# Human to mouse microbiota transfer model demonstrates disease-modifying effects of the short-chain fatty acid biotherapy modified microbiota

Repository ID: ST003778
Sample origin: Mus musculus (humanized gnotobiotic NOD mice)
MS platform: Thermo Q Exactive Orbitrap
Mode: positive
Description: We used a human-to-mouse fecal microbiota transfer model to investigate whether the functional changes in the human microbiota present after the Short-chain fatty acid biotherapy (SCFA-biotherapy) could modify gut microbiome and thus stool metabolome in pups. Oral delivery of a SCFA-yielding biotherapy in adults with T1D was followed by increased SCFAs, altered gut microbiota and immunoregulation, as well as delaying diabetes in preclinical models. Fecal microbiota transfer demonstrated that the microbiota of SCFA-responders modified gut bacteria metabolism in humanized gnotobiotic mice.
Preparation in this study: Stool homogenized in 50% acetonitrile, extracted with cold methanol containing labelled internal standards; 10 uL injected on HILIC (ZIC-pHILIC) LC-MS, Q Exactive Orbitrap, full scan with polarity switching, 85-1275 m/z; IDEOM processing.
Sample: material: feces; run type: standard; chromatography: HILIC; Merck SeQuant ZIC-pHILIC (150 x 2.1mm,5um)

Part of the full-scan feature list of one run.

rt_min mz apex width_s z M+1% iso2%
6.56 360.1814 2.8e5 20 - - -
6.56 229.1821 2.5e5 18 - - -
6.56 156.1020 2.0e5 23 - - -
6.57 344.0091 3.1e5 5 - - -
6.57 130.9668 1.9e5 8 - - -
6.59 138.1106 4.8e5 24 - - -
6.59 278.0381 3.0e5 7 - - -
6.60 232.0383 4.2e5 7 - - -
6.60 138.1134 3.6e5 10 - - -
6.62 701.4936 6.8e5 27 - - -
6.62 120.0810 6.7e5 7 - - -
6.62 138.0733 5.2e5 7 - - -
6.62 387.1558 3.7e5 5 - - -
6.62 220.1081 2.6e5 9 - - -
6.62 376.2233 2.6e5 15 - - -
6.62 100.1119 2.5e5 14 - - -
6.64 148.0761 4.1e5 5 - - -
6.64 682.5207 3.3e5 15 - - -
6.64 92.0427 2.3e5 37 - - -
6.64 119.0492 2.2e5 8 - - -
6.65 128.9489 2.2e5 11 - - -
6.65 157.0573 1.7e5 9 - - -
6.67 250.1189 4.1e5 375 - - -
6.68 252.1441 5.6e5 5 - - -
6.68 351.7522 4.9e5 13 - - -
6.70 171.0657 6.0e5 6 - - -
6.70 441.2392 4.2e5 4 - - -
6.70 235.1180 3.6e5 14 - - -
6.71 447.1972 6.2e5 9 - - -
6.71 679.4522 4.0e5 12 - - -
6.71 334.0843 3.7e5 7 - - -
6.73 697.5412 6.4e5 42 - - -
6.73 413.2890 5.8e5 11 2 53 -
6.73 222.1489 3.2e5 34 - - -
6.73 472.3772 2.9e5 43 - - -
6.74 155.0706 5.3e5 4 - - -
6.74 388.2530 4.6e5 41 - - -
6.74 364.2603 4.6e5 32 - - -
6.74 102.0551 4.2e5 10 - - -
6.74 213.0640 4.0e5 7 - - -
6.74 114.0915 3.7e5 23 - - -
6.74 326.2174 3.4e5 12 - - -
6.74 306.1720 2.7e5 4 - - -
6.76 176.0378 4.8e5 5 - - -
6.76 210.1131 3.6e5 9 - - -
6.77 232.1084 4.7e5 7 - - -
6.77 132.1023 3.1e5 8 - - -
6.77 152.0709 3.0e5 5 - - -
6.77 130.9668 2.4e5 111 - - -
6.77 173.0815 2.3e5 14 - - -
6.79 138.1012 5.4e5 23 - - -
6.79 111.0556 4.7e5 9 - - -
6.79 162.0553 4.2e5 5 - - -
6.79 172.0393 4.0e5 7 - - -
6.79 192.1238 2.6e5 7 - - -
6.79 131.0816 2.4e5 6 - - -
6.79 102.9991 1.7e5 4 - - -
6.81 138.0706 3.8e5 13 - - -
6.81 220.1335 2.9e5 14 - - -
6.81 159.1129 2.4e5 9 - - -
6.82 161.0269 5.6e5 7 - - -
6.82 138.0772 5.0e5 7 - - -
6.82 257.0561 4.0e5 7 - - -
6.82 117.0912 2.9e5 8 - - -
6.82 365.2076 2.6e5 13 - - -
6.82 139.0544 1.5e5 6 - - -
6.84 212.9931 6.9e5 18 - - -
6.84 291.0072 2.6e5 7 - - -
6.84 277.1814 2.4e5 7 - - -
6.84 140.0981 2.2e5 39 - - -
6.84 104.0577 2.1e5 8 - - -
6.84 128.9492 1.6e5 12 - - -
6.85 119.0687 3.1e5 31 - - -
6.85 122.0437 2.9e5 10 - - -
6.87 157.0602 4.9e5 5 - - -
6.87 455.0271 4.3e5 14 - - -
6.87 288.0652 3.2e5 13 - - -
6.87 173.1370 2.0e5 15 - - -
6.87 622.9913 1.8e5 13 - - -
6.87 186.1130 1.7e5 9 - - -
6.88 138.0739 4.8e5 25 - - -
6.88 431.2910 1.9e5 24 - - -
6.88 256.1657 1.7e5 107 - - -
6.88 340.3370 1.6e5 6 - - -
6.88 176.1186 1.5e5 9 - - -
6.90 485.1883 3.3e5 7 - - -
6.90 591.1526 2.6e5 7 - - -
6.90 281.0537 2.5e5 10 - - -
6.90 507.1714 1.6e5 5 - - -
6.90 145.9859 1.6e5 27 - - -
6.90 343.1546 1.5e5 26 - - -
6.90 388.1619 1.4e5 12 - - -
6.90 345.0211 1.1e5 9 - - -
6.91 220.1085 6.6e5 17 - - -
6.91 476.1680 5.2e5 8 - - -
6.91 99.0442 5.0e5 10 - - -
6.91 529.1523 3.9e5 8 - - -
6.91 551.1345 3.3e5 9 - - -
6.91 376.2232 3.0e5 22 - - -
6.91 138.0479 2.0e5 17 - - -
